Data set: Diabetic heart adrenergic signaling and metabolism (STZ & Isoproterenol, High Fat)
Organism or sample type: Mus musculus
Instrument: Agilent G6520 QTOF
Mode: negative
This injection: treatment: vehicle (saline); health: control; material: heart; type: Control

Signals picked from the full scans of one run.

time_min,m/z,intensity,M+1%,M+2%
6.67,368.344,2.3e3,-,-
6.67,670.556,8.6e2,-,-
6.68,173.085,2.1e3,-,-
6.68,893.559,9.3e2,-,-
6.70,846.556,2.2e3,-,-
6.70,881.511,2.1e3,-,-
6.70,800.515,1.4e3,-,-
6.70,796.502,1.3e3,-,-
6.72,854.531,3.1e3,-,-
6.72,855.518,1.6e3,-,-
6.72,292.058,1.1e3,-,-
6.72,739.483,9.5e2,-,-
6.72,170.996,7.9e2,-,-
6.73,871.582,1.1e3,-,-
6.73,305.233,9.7e2,-,-
6.75,773.497,1.9e3,-,-
6.75,782.533,1.4e3,-,-
6.75,258.908,1.2e3,-,-
6.75,483.095,8.1e2,-,-
6.77,847.592,1.1e3,-,-
6.78,672.441,8.4e2,-,-
6.82,752.516,9.5e2,-,-
6.83,645.276,3.9e3,37,-
6.83,726.514,2.5e3,-,-
6.83,242.067,1.5e3,-,-
6.83,208.016,1.3e3,-,-
6.85,801.524,8.2e2,-,-
6.86,744.480,8.6e2,-,-
6.88,404.086,1.4e3,-,-
6.88,61.983,1.1e3,-,-
6.88,764.502,1.0e3,-,-
6.90,684.571,1.0e3,-,-
6.91,208.052,9.6e2,-,-
6.93,738.477,1.8e3,-,-
6.93,856.531,1.2e3,-,-
6.95,825.546,1.0e3,-,-
6.96,683.565,1.2e3,-,-
6.96,164.061,8.7e2,-,-
6.98,855.533,1.3e3,-,-
6.98,782.531,1.2e3,-,-
7.01,802.522,1.6e3,60,-
7.01,247.028,9.0e2,-,-
7.03,270.194,1.3e3,-,-
7.03,240.006,8.4e2,-,-
7.03,368.347,7.9e2,-,-
7.06,881.498,2.2e3,-,-
7.06,238.012,1.9e3,-,-
7.06,599.468,1.5e3,-,-
7.06,829.534,1.2e3,-,-
7.06,196.065,1.0e3,-,-
7.06,258.905,9.6e2,-,-
7.06,805.530,8.1e2,-,-
7.08,163.030,1.1e3,-,-
7.10,622.279,3.6e3,-,-
7.10,175.083,2.7e3,-,-
7.10,208.056,1.1e3,-,-
7.10,316.101,8.0e2,-,-
7.11,202.037,1.9e3,-,-
7.11,778.526,1.4e3,-,-
7.11,247.033,1.0e3,-,-
7.15,677.220,3.8e3,-,-
7.15,268.176,1.0e3,-,-
7.15,391.270,8.8e2,-,-
7.16,847.608,1.1e3,-,-
7.16,407.140,9.8e2,-,-
7.16,693.193,8.6e2,-,-
7.16,642.533,8.2e2,-,-
7.18,641.244,1.7e3,-,-
7.18,658.549,1.1e3,-,-
7.20,857.492,2.6e3,-,-
7.20,733.471,1.3e3,-,-
7.20,623.285,1.0e3,-,-
7.21,657.250,2.1e3,-,-
7.21,679.222,2.0e3,35,-
7.21,727.516,1.3e3,-,-
7.21,356.200,1.3e3,-,-
7.23,186.102,9.5e2,-,-
7.23,146.017,8.8e2,-,-
7.25,821.533,1.6e3,-,-
7.25,356.204,1.2e3,-,-
7.25,659.249,9.8e2,-,-
7.25,848.549,8.7e2,-,-
7.26,678.224,1.3e3,-,-
7.30,159.092,3.4e3,-,-
7.30,845.630,1.4e3,-,-
7.30,240.008,9.3e2,-,-
7.31,325.017,1.0e3,-,-
7.31,240.005,8.9e2,-,-
7.33,778.532,1.4e3,-,-
7.33,602.301,9.3e2,-,-
7.35,965.965,1.7e3,-,-
7.35,830.528,1.3e3,-,-
7.35,846.521,9.9e2,-,-
7.35,215.090,9.8e2,-,-
7.35,907.506,8.6e2,-,-
7.36,775.502,8.5e2,-,-
7.38,139.975,1.4e3,-,-
7.38,239.960,1.2e3,-,-
7.38,847.591,9.0e2,-,-
7.38,196.065,8.6e2,-,-
